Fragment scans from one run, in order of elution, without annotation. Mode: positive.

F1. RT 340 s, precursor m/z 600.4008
strong (>30%): 502.4340 503.4359 520.4458
medium (5-30%): 414.3353 432.3503 485.4089 504.4420 521.4478 522.4532
weak (<5%): 415.3415 431.3625 450.3786 486.4144

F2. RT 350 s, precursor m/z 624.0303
strong (>30%): 622.0276
medium (5-30%): 540.0049
weak (<5%): 477.9883 558.0169

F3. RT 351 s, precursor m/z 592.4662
strong (>30%): 574.4525 592.4641
medium (5-30%): 328.1578 346.1798 462.2658 465.2207 465.3851 538.4339 539.4329 556.4460 557.4424 575.4437 576.4466 590.4406

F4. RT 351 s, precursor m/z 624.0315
strong (>30%): 622.0283
medium (5-30%): 540.0045
weak (<5%): 477.9882

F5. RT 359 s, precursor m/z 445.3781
strong (>30%): 145.0993 373.2801 411.3334 428.3535 445.3782
medium (5-30%): 107.0870 121.0982 135.1150 173.1308 177.1261 229.1588 253.1627 429.2303 429.3542

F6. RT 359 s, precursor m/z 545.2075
strong (>30%): 445.3775 446.3806
medium (5-30%): 407.1717 411.2209 427.3674 428.3528 429.2274 429.3504 445.2062 447.3827 463.1926 509.1868 527.1984 545.2146

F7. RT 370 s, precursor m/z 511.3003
strong (>30%): 413.2653 511.2994
medium (5-30%): 177.0576 291.1939 337.2517 338.2523 355.2631 395.2570 414.2690 430.2366 431.2783 447.2389 477.2821 478.2861

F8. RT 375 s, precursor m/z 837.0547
strong (>30%): 431.2754
medium (5-30%): 355.2624 373.2729 429.2606 432.2776 632.4078 632.9114 633.4122

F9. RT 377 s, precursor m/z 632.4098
strong (>30%): 355.2622 429.2318 431.2749 447.2349 465.2522
medium (5-30%): 133.0995 356.2681 373.2698 391.2794 411.2254 432.2804 536.2366 536.2440 630.4486

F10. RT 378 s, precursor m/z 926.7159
strong (>30%): 926.7162
medium (5-30%): 221.1556 355.2638 373.2734 463.3869 464.3900 499.3075 517.3112 924.6971
weak (<5%): 353.2485 448.3392 501.3194 518.2988 525.3242

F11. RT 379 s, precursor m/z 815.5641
strong (>30%): 353.2473 355.2630 371.2573 373.2734 389.2683
medium (5-30%): 245.1532 271.1686 335.2363 337.2517 354.2501 356.2660 372.2594 374.2759 390.2709

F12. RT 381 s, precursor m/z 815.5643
strong (>30%): 353.2471 355.2627 371.2574 373.2726 389.2679
medium (5-30%): 245.1526 271.1690 335.2361 337.2502 354.2503 356.2662 372.2599 374.2755 390.2708

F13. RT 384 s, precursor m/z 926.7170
strong (>30%): 926.7175
medium (5-30%): 924.7004
weak (<5%): 237.1478 353.2470 355.2607 373.2718 389.2679 407.2776 429.2669 448.3413 453.2933 501.3137 521.3882 923.7145

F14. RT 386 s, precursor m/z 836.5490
strong (>30%): 431.2765 632.4110
medium (5-30%): 429.2594 432.2792 632.9122 633.4145
weak (<5%): 633.9126

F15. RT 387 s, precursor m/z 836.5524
strong (>30%): 431.2763 632.4100
medium (5-30%): 429.2590 432.2784 632.9135 633.4144

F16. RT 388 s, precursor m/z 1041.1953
strong (>30%): 632.4093 632.9116 633.4139
medium (5-30%): 355.2618 633.9141 634.4120
weak (<5%): 373.2730 391.2859 614.4039

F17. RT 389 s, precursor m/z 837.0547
strong (>30%): 431.2762
medium (5-30%): 429.2587 432.2792 632.4110 632.9100 633.4135

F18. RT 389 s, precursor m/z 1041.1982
strong (>30%): 632.4115 632.9124 633.4127
medium (5-30%): 355.2612 373.2743 631.3885 633.9160
weak (<5%): 634.4178 837.0601

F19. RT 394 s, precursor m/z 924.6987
strong (>30%): 924.7006
weak (<5%): 129.1026 136.0747 159.0877 187.0728 200.1424 201.1235 274.1016 280.1646 417.2538 431.2683 908.7060 922.0007 922.6888

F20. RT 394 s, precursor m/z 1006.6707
strong (>30%): 908.7038 909.7073 926.7151 927.7180
medium (5-30%): 906.7003 910.7053 911.7108 924.6998 925.7093 928.7266
weak (<5%): 467.3177 485.3327 495.3102 839.4591

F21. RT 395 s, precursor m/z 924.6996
strong (>30%): 924.6995
weak (<5%): 119.0471 120.0815 129.0992 136.0756 353.2466 355.2625 396.2215 448.3380 499.3041 906.7079 908.6959 922.0022 922.6807

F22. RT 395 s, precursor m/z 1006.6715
strong (>30%): 908.7051 909.7075 926.7161 927.7198
medium (5-30%): 467.3102 485.3166 910.7076 911.7028 924.7003 925.7038 928.7200
weak (<5%): 906.6807 929.7192 1006.6696

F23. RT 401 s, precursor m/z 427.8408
strong (>30%): 145.0989 159.0831 171.1174 181.1328 202.1664 219.0144 243.1404 256.1291 258.0853 298.0742 373.0664 396.3247 405.2293 426.2605

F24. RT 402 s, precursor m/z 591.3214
strong (>30%): 465.3802 466.3323 475.3465 475.8412 483.3921 484.3499 515.3156 524.3298 524.8326 533.3308 533.8324 542.3325 542.8396 565.2661

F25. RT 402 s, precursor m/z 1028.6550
strong (>30%): 931.6853 1028.6558
medium (5-30%): 110.0721 136.0784 159.0872 391.1711 527.3282 559.3113 834.3237 908.7234 909.6992 930.6912 932.6944 986.6392

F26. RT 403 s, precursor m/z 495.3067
strong (>30%): 495.3069
medium (5-30%): 149.0974 159.1183 199.1614 394.3097 409.8273 410.3284 418.8399 438.3494 438.8597 439.8716 465.3777 476.2842 482.8372

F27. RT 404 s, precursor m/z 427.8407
strong (>30%): 109.0992 135.1115 144.0890 147.1136 161.1322 162.1350 173.1290 207.1001 225.1576 257.1909 354.2473 355.2581 356.2735 361.6575

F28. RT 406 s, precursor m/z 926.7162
strong (>30%): 926.7173
medium (5-30%): 924.7046
weak (<5%): 233.0936 355.2637 373.2734 374.2754 431.2752 432.2787 516.2497 908.6998 909.7040 910.6999 922.6913 923.6893

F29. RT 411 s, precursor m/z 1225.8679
strong (>30%): 355.2636 373.2744
medium (5-30%): 356.2669 374.2769 391.2839 799.5694 817.5804 818.5823

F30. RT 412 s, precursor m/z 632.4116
strong (>30%): 355.2631 447.2408 465.2526
medium (5-30%): 337.2510 356.2659 373.2722 429.2302 448.2447 466.2554
weak (<5%): 245.1526 374.2759 483.2617

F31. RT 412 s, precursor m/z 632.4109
strong (>30%): 355.2632 447.2412 465.2526
medium (5-30%): 337.2509 356.2658 373.2724 374.2756 429.2317 448.2447 466.2545 483.2627
weak (<5%): 357.2684

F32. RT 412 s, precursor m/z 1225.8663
strong (>30%): 355.2633 373.2743
medium (5-30%): 356.2666 374.2767 391.2847 799.5676 817.5809 818.5848

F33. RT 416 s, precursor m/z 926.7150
strong (>30%): 924.6990 926.7155
medium (5-30%): 355.2621 356.2654 373.2704 516.2478 517.3136
weak (<5%): 374.2752 409.3291 471.3075 517.2642 518.2992 518.3309 907.6970

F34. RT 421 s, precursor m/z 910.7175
strong (>30%): 908.7026 910.7181
medium (5-30%): 355.2602 356.2623 373.2704 907.6946
weak (<5%): 129.1006 451.1632 487.2890 499.2787 542.7964 660.7332 819.4098 891.6922

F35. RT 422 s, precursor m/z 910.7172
strong (>30%): 910.7206
medium (5-30%): 355.2632 908.7047
weak (<5%): 129.1031 136.0736 167.0806 205.1580 371.2562 373.2751 431.3310 448.3388 467.3209 578.2967 892.7052

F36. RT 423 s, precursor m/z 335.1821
strong (>30%): 180.1008 204.0315
medium (5-30%): 121.0895 124.0748 166.0858 178.0548 181.1034 206.0462 222.0423 240.0523 303.1707 309.6715 329.1166 335.1792

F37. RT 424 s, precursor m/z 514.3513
strong (>30%): 512.3331 514.3508
medium (5-30%): 180.1022 329.1113 413.2326 420.8120 449.2548 465.8476 466.3510
weak (<5%): 187.1433 347.1247 431.2433 467.2637 484.3446

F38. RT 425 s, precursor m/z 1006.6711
strong (>30%): 908.7051 909.7062 926.7139 927.7197
medium (5-30%): 129.1026 910.7137 928.7220 929.7151 1006.6724
weak (<5%): 357.2727 615.3118

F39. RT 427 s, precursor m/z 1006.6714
strong (>30%): 908.7036 909.7103 926.7175 927.7191
medium (5-30%): 910.7225 928.7206 1006.6645
weak (<5%): 129.1031 522.8229 929.7145

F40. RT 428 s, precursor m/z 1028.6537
strong (>30%): 1028.6509
medium (5-30%): 215.0987 215.1328 455.3020 527.3923 633.2939 637.2915 908.6959 909.7094 927.7144 930.6847 931.6891 932.7014 948.6937

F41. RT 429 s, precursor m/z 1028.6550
strong (>30%): 1028.6533
medium (5-30%): 129.1005 136.0742 455.3133 633.2863 908.6954 909.6981 930.6960 931.6955 948.7154 1026.6567
weak (<5%): 194.0930 541.3876 883.9904

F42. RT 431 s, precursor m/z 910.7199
strong (>30%): 910.7196
medium (5-30%): 908.7014
weak (<5%): 129.1009 169.1348 284.1225 466.3632 514.3027 584.2991 854.6579 890.7023 891.6954 892.7088 893.6875 907.7081

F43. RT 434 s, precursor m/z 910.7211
strong (>30%): 910.7207
medium (5-30%): 908.7082
weak (<5%): 384.1880 412.3366 430.3211 441.3686 449.3503 890.6941 891.7117 892.7017 893.6854 893.7267 895.3885 907.6923

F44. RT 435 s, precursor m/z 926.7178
strong (>30%): 926.7181
weak (<5%): 908.7087 909.7107 924.7080

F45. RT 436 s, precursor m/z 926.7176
strong (>30%): 926.7183
weak (<5%): 448.3456 908.7117 909.7133 910.7163 924.7177

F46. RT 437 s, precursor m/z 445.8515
strong (>30%): 53.9342 107.0796 145.1108 148.1231 163.1469 175.1502 201.1590 203.1749 219.1742 233.1847 251.1748 409.3082 409.8172 410.8442

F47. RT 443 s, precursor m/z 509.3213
strong (>30%): 509.3209
medium (5-30%): 109.1026 123.0805 149.1296 157.0992 159.1177 185.1333 188.1473 201.1660 202.1680 275.1595 357.2701 451.3180 469.3336

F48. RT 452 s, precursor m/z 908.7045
strong (>30%): 908.7085
medium (5-30%): 120.0812 223.1459 357.1870 890.6740 890.7130 906.6846
weak (<5%): 159.0959 185.1633 646.4657 730.5607 736.3171 873.4060 891.6974

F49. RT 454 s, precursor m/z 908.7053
strong (>30%): 908.7068
medium (5-30%): 890.6751 891.7083
weak (<5%): 129.1020 156.0550 199.1214 464.2652 476.1847 668.7884 669.3375 788.9003 891.6646 892.7105 906.6931

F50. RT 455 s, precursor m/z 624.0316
strong (>30%): 622.0280
medium (5-30%): 540.0037

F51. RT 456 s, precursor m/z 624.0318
strong (>30%): 622.0291
medium (5-30%): 540.0045 558.0163
weak (<5%): 477.9904

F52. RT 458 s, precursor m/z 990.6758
strong (>30%): 129.0983 890.7008 892.7090 893.6975 908.7028 910.7192 911.7188 912.7211 990.6900
medium (5-30%): 115.0827 212.1365 227.1685 504.2273 913.7254

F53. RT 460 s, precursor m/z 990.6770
strong (>30%): 892.7072 893.7106 910.7206 911.7213
medium (5-30%): 136.0726 585.3242 891.7457 892.8260 894.7197 908.7046 912.7291 913.7372 988.6562 990.6786

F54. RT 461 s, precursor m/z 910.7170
strong (>30%): 908.7040 910.7218
medium (5-30%): 890.6859
weak (<5%): 183.1041 204.0808 299.1436 467.3280 604.3217 649.8458 656.8660 713.4012 744.4352 892.6729 893.6845

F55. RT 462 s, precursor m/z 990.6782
strong (>30%): 892.7119 893.7140 910.7198 911.7261
medium (5-30%): 469.3264 507.3020 509.3222 894.7139 908.7131 910.8282 912.7330 990.6818
weak (<5%): 451.3165 909.6831

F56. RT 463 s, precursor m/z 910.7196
strong (>30%): 910.7196
medium (5-30%): 908.7065
weak (<5%): 136.0616 136.0676 276.1316 321.6577 413.2676 555.2422 623.0212 814.4661 891.7045 892.7055 894.7531 906.6674

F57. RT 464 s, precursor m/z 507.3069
strong (>30%): 507.3084
medium (5-30%): 109.0983 147.1218 161.1361 217.1266 219.1742 301.1571 326.7354 468.3168 490.4137 493.3513 501.8453 504.3419 504.8453

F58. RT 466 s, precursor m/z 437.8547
strong (>30%): 119.0840 121.0707 135.1170 147.1234 149.0984 173.1366 189.1660 201.1643 254.2119 360.6701 367.2347 373.8312 395.3050 425.3550

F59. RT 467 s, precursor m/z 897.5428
strong (>30%): 437.1926
medium (5-30%): 438.1965 439.1994 894.7281 895.7250

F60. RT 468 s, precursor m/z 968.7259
strong (>30%): 437.1955 950.7230 951.7236 968.7278
medium (5-30%): 438.1890 524.4112 860.6747 861.6716 862.6675 879.6821 896.6794 914.6867 933.7165 952.7192

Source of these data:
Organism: Mus musculus
Mass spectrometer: maXis
Preparation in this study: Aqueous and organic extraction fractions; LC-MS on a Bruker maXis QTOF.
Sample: material: stool; extract: aqueous
Data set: Mouse dataset
